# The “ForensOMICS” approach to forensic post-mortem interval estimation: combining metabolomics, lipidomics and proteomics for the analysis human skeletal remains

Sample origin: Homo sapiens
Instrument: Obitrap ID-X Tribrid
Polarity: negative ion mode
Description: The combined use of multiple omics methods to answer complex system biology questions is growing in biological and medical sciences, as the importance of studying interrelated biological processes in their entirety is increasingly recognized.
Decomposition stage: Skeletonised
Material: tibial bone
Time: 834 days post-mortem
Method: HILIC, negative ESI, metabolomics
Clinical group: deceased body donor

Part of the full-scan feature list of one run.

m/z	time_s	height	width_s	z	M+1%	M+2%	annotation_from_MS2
831.601	324	1.8e5	8	1	42	-
791.587	326	5.2e6	8	-	-	-
781.559	326	2.6e6	8	-	-	-
793.594	326	7.6e5	8	1	17	4
809.581	326	4.8e5	8	1	25	5
907.568	326	3.3e5	10	1	24	15
745.547	326	4.1e5	6	1	43	14	SM 34:2;O2, C39H77N2O6P [M+HCOO]-
830.598	326	3.3e5	10	-	-	-
622.466	326	3.0e5	10	1	39	12	C36H64NO7-
745.581	326	1.6e5	7	1	47	-
693.529	328	1.8e5	7	1	46	14
680.472	329	1.7e5	7	1	45	11
523.277	331	3.4e5	6	1	38	8
497.261	331	1.4e6	6	1	37	5
817.603	333	1.3e5	9	1	56	-
729.505	338	1.5e5	7	1	43	42
693.528	339	5.6e5	7	1	46	12
567.508	340	1.5e5	6	1	34	-
681.485	340	1.4e5	6	1	58	15
588.482	342	3.0e5	6	1	30	9	C33H66NO7-
578.453	342	1.7e5	6	1	31	31
686.474	342	5.4e5	7	1	39	10
765.572	345	1.3e5	8	1	47	-
572.429	346	3.7e6	6	1	38	8
575.469	351	1.5e5	5	1	34	-
733.547	354	3.1e5	6	1	37	-	SM 33:1;O2, C38H77N2O6P [M+HCOO]-
643.440	355	2.5e5	5	1	36	9
795.574	359	1.7e5	7	1	58	45
805.604	359	3.3e5	5	1	50	16
808.578	363	1.9e5	6	1	55	13
791.587	364	1.3e6	6	1	49	17
781.559	364	7.3e5	7	1	57	39
905.564	364	3.8e5	7	1	60	24
859.574	364	2.3e5	5	1	43	15
765.572	364	5.2e5	6	1	55	13
763.560	364	2.8e5	6	1	40	-
755.543	364	2.7e5	6	1	50	38
773.531	364	1.5e5	6	1	43	-
879.548	364	1.5e5	6	1	53	21
467.445	367	1.8e5	7	1	32	8
586.482	367	1.5e5	5	1	41	-
951.230	368	4.7e5	6	1	95	88
968.220	369	1.5e5	6	1	83	73
634.466	369	2.7e5	6	1	46	-	C37H64NO7-
762.571	373	3.6e5	6	-	-	-	C41H80NO11-
805.603	375	5.0e6	9	-	-	-
795.574	375	2.5e6	9	-	-	-
919.580	375	1.2e6	9	1	63	26
873.590	375	6.8e5	8	1	49	14
822.593	375	6.6e5	9	-	-	-
844.613	375	3.2e5	8	1	55	15
806.606	377	2.6e6	9	1	27	6
796.578	377	1.5e6	8	1	73	-
823.596	377	3.7e5	8	1	26	-
752.529	378	5.2e5	8	-	-	-	C42H74NO10-
772.556	378	2.8e5	7	1	39	13
779.588	379	1.2e6	8	1	47	12
769.559	379	5.9e5	8	1	47	39
893.564	379	2.8e5	8	1	68	28
759.595	379	1.9e5	8	-	-	-
847.574	379	1.7e5	8	1	48	-
743.521	381	3.7e5	6	1	48	37
753.543	381	3.7e5	8	1	52	-
707.544	381	1.6e6	6	1	49	12
770.538	381	2.0e5	5	-	-	-
867.525	381	1.7e5	5	1	64	24
906.612	383	1.8e5	5	1	55	-	C47H88NO15-
648.493	384	2.5e6	7	1	40	9	C37H66N3O6-
638.464	384	2.2e5	6	1	43	31
716.480	384	1.8e5	7	1	48	-	C38H67N3NaO8-
1173.755	385	4.9e5	5	1	77	-
883.537	386	3.9e5	7	1	55	15
630.482	386	1.5e5	8	1	37	-
831.618	386	1.5e5	7	-	-	-
747.563	387	8.3e6	6	1	46	12
815.550	387	1.1e6	6	1	46	11
951.523	387	2.2e5	6	1	39	15
687.538	387	1.7e5	6	-	-	-
737.535	387	1.5e5	6	1	45	44
606.472	388	5.9e5	12	1	40	11	C36H64NO6-
589.445	389	2.6e5	6	1	42	-
1175.770	389	3.7e5	6	1	71	-
819.618	391	1.2e7	6	1	51	14
809.590	391	3.9e6	6	1	57	44
836.608	391	1.0e6	7	1	56	15
664.477	391	4.6e5	6	1	50	-
773.611	391	4.2e5	6	1	53	12
863.644	391	1.5e5	7	1	65	22
849.546	391	1.5e5	6	1	54	21
793.603	392	1.6e6	6	1	51	12
933.595	392	1.4e6	6	1	71	28
887.605	392	1.0e6	6	1	51	14
858.629	392	5.4e5	7	1	57	19
659.511	392	1.4e5	6	1	40	-
783.574	392	5.8e5	6	1	47	38
469.266	392	1.7e5	5	1	37	-
907.580	394	2.6e5	6	1	61	21
861.589	394	1.4e5	5	1	62	20
773.577	394	1.8e5	7	1	47	15	C41H81N2O6P [M+HCOO]-
845.633	398	1.6e5	7	1	57	21
688.490	401	5.1e5	6	1	40	11	C37H72NO8P [M-H]-
525.292	402	6.5e5	5	1	35	-
709.517	404	2.5e5	5	1	56	18
554.477	405	1.6e6	6	1	37	8	C33H64NO5-
544.448	405	8.7e5	6	1	35	32
571.467	405	5.8e5	6	-	-	-
595.540	405	3.6e5	6	1	40	10
612.529	405	2.2e5	5	1	45	9
585.511	405	1.9e5	5	1	38	32
581.524	405	1.4e5	5	1	40	-
668.454	405	3.7e5	5	1	55	14
616.513	408	5.0e5	6	1	42	9	C35H70NO7-
606.484	408	2.5e5	5	1	42	40
744.561	408	1.3e5	6	1	57	-
749.579	409	7.9e5	6	1	44	12	SM 34:0;O2, C39H81N2O6P [M+HCOO]-
563.466	411	3.4e5	5	1	41	10
517.461	411	1.9e5	5	1	38	-
535.471	411	1.5e5	6	1	31	9	C34H63O4-
580.492	412	1.8e6	6	1	39	8	C35H66NO5-
570.463	412	9.3e5	6	-	-	-
597.483	412	6.5e5	6	1	35	7
694.469	412	4.1e5	6	1	49	16
572.462	412	2.9e5	6	1	41	-
593.440	413	2.3e5	5	1	40	9
1025.249	417	4.6e5	5	-	-	-
1017.219	417	1.4e5	5	1	56	49
1026.249	417	4.7e5	5	1	87	58
618.471	418	6.9e5	6	1	41	13	C37H64NO6-
761.578	418	4.1e5	5	1	46	-	SM 35:1;O2, C40H81N2O6P [M+HCOO]-
608.443	418	2.7e5	5	1	37	30
635.462	419	1.9e5	6	1	41	13
851.562	420	4.7e5	6	1	48	16	PI 35:0, C44H85O13P [M-H]-
508.347	422	2.9e5	207	-	-	-
643.549	426	3.2e5	5	1	45	11
739.534	427	1.6e5	6	1	45	16
677.500	428	3.2e5	5	1	41	10
569.334	429	1.9e5	12	1	43	13
622.469	429	6.3e5	9	-	-	-
700.486	430	7.0e5	7	1	44	11
768.473	430	1.8e5	7	1	46	13
491.357	431	7.8e6	14	1	39	8
449.310	431	2.4e6	57	1	31	7
658.397	431	6.8e5	13	1	53	17
730.436	431	4.0e5	53	1	62	32
616.350	431	3.3e5	18	1	52	17
641.374	431	2.6e5	53	1	54	24
600.518	431	1.5e5	7	1	35	12	C35H70NO6-
632.498	432	6.6e6	7	1	42	9
659.448	432	5.6e5	6	1	38	12
591.461	432	1.3e7	6	1	40	9	C36H63O6-
623.473	432	2.4e5	9	-	-	-
630.472	432	2.0e5	6	1	43	-
624.468	432	1.7e5	9	-	-	-
581.432	433	2.3e6	6	1	41	32
608.451	433	1.0e6	6	1	39	8
705.438	434	2.2e5	5	1	36	12
706.489	434	1.1e6	6	1	47	12
489.393	434	3.9e5	7	1	39	-
696.460	434	1.7e5	6	1	49	49
568.492	435	9.7e5	5	1	36	9	C34H66NO5-
558.464	435	4.1e5	5	1	39	31
495.476	435	1.4e5	7	1	44	-
585.483	435	2.6e5	5	1	40	9
682.469	435	1.7e5	5	1	45	-
598.503	437	7.5e5	5	1	37	-	C35H68NO6-
607.456	437	5.3e5	5	-	-	-	C36H63O7-
833.634	437	3.8e5	7	1	49	-
615.493	437	2.0e5	5	1	37	-
823.606	437	1.9e5	8	1	68	47
588.474	438	4.7e5	5	1	34	40
665.472	438	1.5e5	6	-	-	-
648.482	439	1.1e6	6	1	45	12
807.619	439	3.6e5	7	-	-	-
638.453	439	3.1e5	5	1	43	35
797.590	440	2.1e5	7	1	48	46
808.622	441	1.8e5	6	-	-	-
833.441	445	1.4e5	5	1	45	-
801.562	445	1.4e5	5	1	47	-
753.549	446	5.4e5	6	1	51	14
775.594	447	1.7e6	6	1	47	12	C42H84N2O8P-
843.581	447	3.1e5	5	1	50	13	C43H85N2NaO10P-
743.521	447	1.7e5	6	1	40	40
804.573	448	1.6e5	6	1	45	-
847.649	448	4.8e5	5	1	54	17
605.476	449	3.6e5	6	1	44	12
837.620	449	2.6e5	5	1	58	51
830.588	449	5.3e5	6	1	45	16	PC 36:2, C44H84NO8P [M+HCOO]-
519.404	450	4.0e5	5	1	39	8
509.375	451	2.4e5	5	1	37	39
473.398	451	2.0e5	5	1	38	8
821.634	451	2.9e5	6	1	46	12
811.605	451	1.4e5	6	1	58	49
801.610	453	1.5e5	6	1	42	11	SM 38:2;O2, C43H85N2O6P [M+HCOO]-
1091.237	456	1.3e5	5	1	71	56
1100.268	456	4.5e5	5	1	96	57
1099.267	456	3.8e5	5	-	-	-
756.551	459	2.1e5	6	1	45	13
715.607	459	1.4e5	5	1	45	-
613.542	461	2.0e5	5	1	41	33
737.548	461	1.6e5	6	-	-	-
